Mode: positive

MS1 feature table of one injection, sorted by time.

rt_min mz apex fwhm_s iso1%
55.04 380.022 4.6e4 13 -
55.04 1104.709 3.7e4 13 -
55.04 189.017 3.4e4 10 -
55.04 539.621 3.2e4 9 -
55.04 469.353 3.0e4 23 -
55.04 1101.769 2.8e4 18 53
55.04 378.017 2.7e4 8 -
55.04 189.014 2.2e4 8 -
55.04 269.812 2.1e4 7 -
55.04 117.589 2.1e4 31 -
55.04 611.263 1.9e4 14 -
55.07 188.019 5.8e4 11 -
55.07 545.944 5.6e4 14 -
55.07 304.634 4.5e4 29 21
55.07 235.184 4.5e4 1099 -
55.07 1101.632 4.3e4 40 -
55.07 309.003 3.6e4 9 -
55.07 819.417 3.5e4 44 -
55.07 188.019 3.3e4 37 -
55.07 405.210 3.0e4 27 -
55.07 640.287 2.7e4 16 -
55.07 609.229 2.5e4 33 -
55.07 304.644 2.5e4 13 -
55.07 270.307 2.4e4 11 -
55.07 1102.618 2.0e4 14 -
55.07 117.590 1.8e4 42 -
55.07 117.590 1.8e4 18 -
55.07 235.173 1.7e4 12 -
55.07 189.020 1.4e4 13 -
55.07 609.325 1.2e4 11 -
55.07 223.523 1.0e4 35 -
55.09 376.021 4.8e4 8 -
55.09 189.018 3.7e4 11 -
55.09 556.608 2.6e4 9 -
55.09 540.578 1.6e4 9 -
55.09 125.346 1.1e4 8 -
55.09 376.013 9.3e3 13 -
55.12 189.015 1.8e4 15 -
55.12 223.526 1.3e4 28 -
55.12 551.328 1.2e4 9 -
55.14 810.841 4.2e4 17 -
55.14 1080.221 2.3e4 24 170
55.14 657.266 2.2e4 27 -
55.14 1102.637 2.1e4 37 -
55.14 203.096 1.4e4 15 -
55.14 541.299 8.8e3 12 -
55.17 641.271 5.1e4 41 36
55.17 304.636 3.4e4 27 -
55.17 819.917 2.1e4 26 -
55.17 811.459 1.8e4 39 -
55.17 313.991 1.7e4 6 -
55.17 117.590 1.7e4 18 -
55.17 405.698 1.4e4 27 -
55.17 235.185 1.3e4 34 -
55.17 611.300 1.3e4 11 -
55.17 154.997 1.2e4 9 -
55.17 810.477 1.1e4 37 -
55.19 405.460 2.4e4 24 -
55.19 309.985 1.3e4 11 -
55.22 1123.649 3.1e4 20 -
55.27 309.986 1.8e4 16 -
55.27 540.597 1.4e4 18 -
55.27 154.999 1.2e4 13 -
55.30 265.954 4.8e4 9 -
55.30 307.989 2.8e4 15 -
55.30 153.998 1.7e4 15 -
55.30 405.204 1.6e4 30 -
55.30 625.253 1.0e4 30 -
55.32 834.896 1.1e4 12 -
55.39 810.339 4.7e4 10 41
55.39 535.272 1.7e4 27 -
55.39 546.279 1.6e4 7 -
55.39 154.999 1.5e4 19 -
55.39 1101.557 1.4e4 26 -
55.39 533.265 1.1e4 18 -
55.39 497.746 1.1e4 15 -
55.39 611.266 9.6e3 19 -
55.39 1103.642 9.1e3 12 -
55.42 304.646 2.8e4 28 -
55.42 154.000 2.5e4 18 -
55.42 379.039 2.3e4 10 -
55.42 269.948 2.2e4 7 -
55.42 570.827 1.7e4 23 -
55.42 153.999 1.6e4 30 -
55.42 308.977 1.5e4 21 -
55.42 835.410 1.3e4 7 -
55.42 562.339 1.2e4 18 -
55.42 550.836 1.1e4 25 -
55.42 265.948 1.0e4 28 -
55.42 304.629 9.4e3 25 -
55.42 1118.657 9.2e3 16 -
55.49 550.851 1.1e4 27 -
55.54 154.001 2.5e4 13 -
55.54 304.648 2.0e4 9 41
55.54 534.937 1.9e4 37 -
55.54 203.096 1.1e4 19 -
55.54 810.979 9.9e3 18 -
55.57 312.998 3.8e4 10 -
55.57 235.184 1.5e4 9 -
55.57 154.997 1.4e4 33 -
